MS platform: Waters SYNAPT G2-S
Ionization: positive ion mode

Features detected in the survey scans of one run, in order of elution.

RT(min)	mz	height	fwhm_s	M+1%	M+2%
4.02	808.726	1.0e3	69	-	-
4.02	276.095	6.4e2	12	-	-
4.02	684.567	6.3e2	77	65	-
4.02	312.151	6.2e2	110	-	-
4.02	1060.276	5.9e2	80	-	-
4.02	1006.338	5.4e2	46	-	-
4.02	432.173	4.8e2	87	-	-
4.06	1132.295	2.2e3	96	-	-
4.06	711.198	9.6e2	110	-	-
4.06	315.248	8.7e2	67	-	-
4.06	300.121	6.0e2	12	-	-
4.06	797.734	5.4e2	59	-	-
4.06	504.100	4.5e2	32	-	-
4.09	509.449	9.1e2	99	-	-
4.09	898.765	8.5e2	65	-	-
4.09	614.172	6.2e2	94	-	-
4.09	599.499	5.8e2	14	-	-
4.09	874.779	5.4e2	22	-	-
4.12	551.624	6.0e3	89	-	-
4.12	823.744	7.0e2	80	-	-
4.12	670.556	4.7e2	24	-	-
4.16	1128.298	4.5e3	97	-	-
4.16	355.065	1.6e3	215	-	-
4.16	782.711	9.7e2	57	-	-
4.16	370.175	7.3e2	29	-	-
4.16	69.033	5.4e2	114	-	-
4.16	369.345	4.8e2	51	-	-
4.19	269.096	1.7e3	186	-	-
4.19	241.176	1.5e3	90	-	-
4.19	356.064	6.8e2	45	-	-
4.19	846.739	6.5e2	49	-	-
4.19	276.086	6.3e2	18	-	-
4.19	696.641	6.1e2	33	-	-
4.19	380.167	6.1e2	18	-	-
4.19	754.679	4.9e2	22	-	-
4.19	881.740	4.6e2	27	-	-
4.25	780.696	5.3e2	71	-	-
4.25	344.108	5.3e2	18	-	-
4.25	418.182	4.9e2	16	-	-
4.28	877.792	5.8e2	33	-	-
4.31	408.172	7.8e2	56	-	-
4.31	902.809	7.6e2	64	-	-
4.31	344.312	7.3e2	87	-	-
4.31	904.815	5.0e2	27	-	-
4.31	566.514	4.7e2	55	-	-
4.35	537.480	1.8e3	121	-	-
4.35	552.627	1.3e3	72	-	-
4.35	268.261	1.0e3	15	-	-
4.35	820.725	9.5e2	43	47	-
4.35	351.151	7.1e2	91	-	-
4.35	228.229	7.0e2	76	-	-
4.35	398.230	6.7e2	33	-	-
4.35	199.106	6.6e2	67	-	-
4.38	1131.297	3.5e3	102	-	-
4.38	551.495	2.5e3	135	-	-
4.38	549.480	1.1e3	86	-	-
4.38	563.493	7.4e2	41	-	-
4.38	900.779	6.9e2	44	-	-
4.38	763.206	6.9e2	92	-	-
4.38	314.095	6.8e2	67	-	-
4.38	811.745	6.4e2	106	-	-
4.38	215.253	6.2e2	115	-	-
4.38	521.449	5.8e2	114	-	-
4.38	332.110	5.5e2	51	-	-
4.38	878.810	5.0e2	18	-	-
4.41	587.494	1.3e3	123	53	-
4.41	601.509	9.9e2	50	-	-
4.41	575.496	8.6e2	54	50	-
4.41	296.292	4.7e2	24	-	-
4.47	158.095	1.3e3	46	-	-
4.47	879.732	8.5e2	139	-	-
4.47	276.090	7.5e2	22	-	-
4.47	335.336	6.3e2	87	-	-
4.47	270.311	5.5e2	85	-	-
4.47	312.085	5.0e2	20	-	-
4.47	605.540	4.8e2	55	-	-
4.50	848.755	1.1e3	84	60	-
4.50	834.744	7.6e2	25	-	-
4.50	693.161	7.1e2	23	-	-
4.50	415.031	6.7e2	57	-	-
4.50	663.448	6.6e2	30	-	-
4.50	390.163	6.1e2	13	-	-
4.50	259.251	5.5e2	65	-	-
4.50	311.291	4.7e2	37	-	-
4.54	579.525	1.1e3	100	-	-
4.54	347.129	1.0e3	88	-	-
4.54	292.121	8.6e2	33	-	-
4.54	316.280	8.2e2	76	-	-
4.54	185.115	8.0e2	78	-	-
4.54	339.162	7.4e2	30	-	-
4.54	205.051	6.8e2	8	-	-
4.54	617.503	6.6e2	45	-	-
4.54	903.805	6.3e2	60	-	-
4.54	825.766	6.1e2	20	-	-
4.54	327.074	6.0e2	17	-	-
4.54	578.513	5.9e2	127	-	-
4.54	836.755	5.2e2	49	-	-
4.54	872.756	5.1e2	32	-	-
4.57	177.055	1.2e3	89	-	-
4.57	900.788	7.6e2	62	83	-
4.57	1134.294	6.4e2	24	-	-
4.57	604.529	6.2e2	73	-	-
4.57	512.407	5.4e2	47	-	-
4.57	892.521	5.1e2	35	-	-
4.57	467.367	4.7e2	48	-	-
4.61	874.772	1.1e3	32	53	-
4.61	287.089	1.0e3	67	-	-
4.61	107.015	6.1e2	91	-	-
4.61	318.096	5.2e2	54	-	-
4.63	796.725	1.4e3	80	-	-
4.63	876.787	1.2e3	70	-	-
4.63	565.509	8.7e2	92	-	-
4.63	371.322	8.2e2	83	-	-
4.63	818.353	7.8e2	29	-	-
4.63	694.174	6.0e2	59	-	-
4.63	792.695	5.7e2	76	-	-
4.63	91.053	4.9e2	26	-	-
4.63	837.761	4.7e2	84	-	-
4.68	822.739	1.1e3	87	-	-
4.68	850.770	1.1e3	74	-	-
4.68	1133.294	1.0e3	68	-	-
4.68	1059.273	9.8e2	19	-	-
4.68	599.492	7.8e2	94	-	-
4.68	879.723	7.6e2	26	85	-
4.68	834.741	6.1e2	70	-	-
4.68	611.340	5.7e2	50	-	-
4.68	600.499	5.7e2	39	-	-
4.68	600.460	5.1e2	21	-	-
4.68	794.248	4.9e2	10	-	-
4.71	824.750	1.1e3	37	61	-
4.71	342.132	4.8e2	20	-	-
4.71	432.173	4.7e2	43	-	-
4.71	399.239	4.7e2	14	-	-
4.75	712.598	6.3e2	43	-	-
4.75	461.143	5.7e2	12	-	-
4.75	313.269	5.6e2	123	-	-
4.75	809.729	5.3e2	111	-	-
4.75	852.783	5.1e2	43	-	-
4.78	810.741	1.2e3	33	-	-
4.78	278.100	6.7e2	97	-	-
4.78	797.725	6.0e2	66	-	-
4.81	824.762	1.1e3	16	62	-
4.81	524.467	8.8e2	57	-	-
4.81	368.177	6.8e2	62	-	-
4.81	615.484	6.7e2	18	-	-
4.81	374.122	5.8e2	30	-	-
4.81	407.183	5.2e2	21	-	-
4.81	301.281	5.2e2	44	-	-
4.81	292.120	5.1e2	56	-	-
4.81	444.272	5.0e2	49	-	-
4.81	904.815	4.7e2	29	-	-
4.85	603.526	1.1e3	117	-	-
4.85	430.148	1.0e3	54	-	-
4.85	1133.306	8.7e2	33	-	-
4.85	441.315	8.1e2	78	-	-
4.85	877.787	7.6e2	43	-	-
4.85	241.232	7.4e2	78	-	-
4.85	503.099	7.2e2	100	-	-
4.85	314.337	7.0e2	48	-	-
4.85	578.653	6.9e2	50	-	-
4.85	330.093	5.8e2	48	-	-
4.85	836.755	5.0e2	15	-	-
4.85	881.744	5.0e2	13	-	-
4.90	552.497	1.0e3	68	-	-
4.90	294.168	6.3e2	64	-	-
4.90	483.361	5.9e2	43	-	-
4.90	288.250	5.0e2	26	-	-
4.90	121.100	4.6e2	15	-	-
4.90	361.139	4.5e2	21	-	-
4.93	577.510	1.5e3	97	-	-
4.93	538.482	1.1e3	16	-	-
4.93	602.513	6.3e2	15	-	-
4.96	902.799	8.9e2	99	-	-
4.96	984.245	8.2e2	18	-	-
4.96	838.769	5.8e2	136	-	-
5.00	488.502	6.1e2	48	-	-
5.00	373.130	5.8e2	19	-	-
5.00	369.347	5.1e2	61	-	-
5.03	332.303	5.3e2	26	-	-
5.03	878.797	4.9e2	60	-	-
5.03	408.179	4.7e2	14	-	-
5.07	288.084	8.8e2	57	-	-
5.07	251.037	6.9e2	64	-	-
5.07	399.244	5.2e2	15	-	-
5.07	430.083	4.8e2	69	-	-
5.07	295.126	4.5e2	9	-	-
5.08	910.235	1.0e3	15	-	-
5.08	387.121	9.0e2	74	-	-
5.08	330.096	6.6e2	11	-	-
5.08	794.252	5.9e2	77	-	-
5.08	363.304	4.6e2	11	-	-
5.12	810.742	9.7e2	44	-	-
5.12	794.708	8.7e2	31	-	-
5.12	316.280	8.4e2	27	-	-
5.12	339.157	6.2e2	37	-	-
5.12	495.433	5.3e2	59	-	-
5.12	712.598	4.9e2	27	-	-
5.15	599.496	7.3e2	82	-	-
5.15	550.483	6.1e2	146	-	-
5.15	663.443	6.0e2	68	-	-
5.19	596.190	4.6e2	56	-	-
5.19	312.085	4.6e2	28	-	-
5.19	872.755	4.6e2	38	-	-
5.22	368.420	6.8e2	37	-	-
5.25	359.119	2.8e3	83	-	-
5.25	824.755	1.3e3	25	-	-
5.25	851.775	6.3e2	83	-	-
5.25	305.082	4.7e2	16	-	-
5.28	386.119	3.1e3	97	-	-
5.28	836.757	5.5e2	43	-	-
5.28	880.736	4.8e2	50	-	-
5.32	366.155	7.2e2	19	-	-
5.32	338.338	6.4e2	68	-	-
5.32	672.517	5.8e2	26	-	-
5.32	257.081	5.7e2	17	-	-
5.32	407.185	5.7e2	33	-	-
5.32	332.301	4.8e2	12	-	-
5.32	797.731	4.6e2	70	-	-
5.35	570.592	7.3e2	25	-	-
5.35	275.072	5.7e2	77	-	-
5.35	312.152	4.8e2	16	-	-
5.39	452.206	7.0e2	23	-	-
5.42	457.154	1.3e3	65	-	-
5.42	278.100	6.9e2	28	-	-
5.42	469.347	5.1e2	23	-	-
5.42	310.126	5.1e2	39	-	-
5.46	367.290	1.3e3	78	-	-
5.46	538.483	7.4e2	23	-	-
5.46	588.500	4.9e2	19	-	-
5.49	501.275	8.4e2	35	-	-
5.49	400.209	4.6e2	21	-	-
5.49	303.084	4.6e2	60	-	-
5.55	212.235	1.2e3	66	-	-
5.55	374.338	5.0e2	41	-	-
5.58	688.195	9.4e2	17	-	-
5.58	363.158	9.0e2	93	-	-
5.58	346.341	4.9e2	29	-	-
5.61	319.127	1.1e3	39	-	-
5.61	312.357	6.9e2	37	-	-
5.61	408.167	6.4e2	8	-	-
5.61	360.121	6.2e2	52	-	-
5.61	904.818	4.8e2	33	-	-
5.65	120.010	6.1e2	45	-	-
5.65	903.807	4.6e2	22	-	-
5.68	434.195	7.7e2	61	-	-
5.68	563.494	4.9e2	25	-	-
5.68	823.743	4.6e2	36	-	-
5.68	153.089	4.6e2	22	-	-
5.71	335.334	6.2e2	19	-	-
5.71	849.758	5.0e2	58	-	-
5.80	330.097	1.4e3	11	-	-
5.80	466.221	7.4e2	27	-	-
5.84	430.153	1.6e3	15	-	-
5.84	509.422	6.1e2	19	-	-
5.84	279.130	4.9e2	24	-	-
5.84	173.060	4.8e2	17	-	-
5.84	468.383	4.5e2	43	-	-
5.87	325.146	9.3e2	32	-	-
5.90	457.157	8.1e2	15	-	-
5.94	368.172	6.0e2	22	-	-
5.94	410.192	4.7e2	20	-	-
6.02	528.190	6.3e2	50	-	-
6.05	1131.304	1.1e3	15	-	-
6.05	339.259	6.3e2	44	-	-
6.05	225.121	4.7e2	11	-	-
6.09	273.077	4.5e2	26	-	-
6.12	452.205	7.8e2	20	-	-
6.12	262.106	6.1e2	61	-	-
6.12	294.139	4.6e2	18	-	-
6.18	91.053	5.4e2	75	-	-
6.21	273.094	5.4e2	32	-	-
6.21	137.059	5.3e2	24	-	-
6.24	261.075	5.3e2	26	-	-
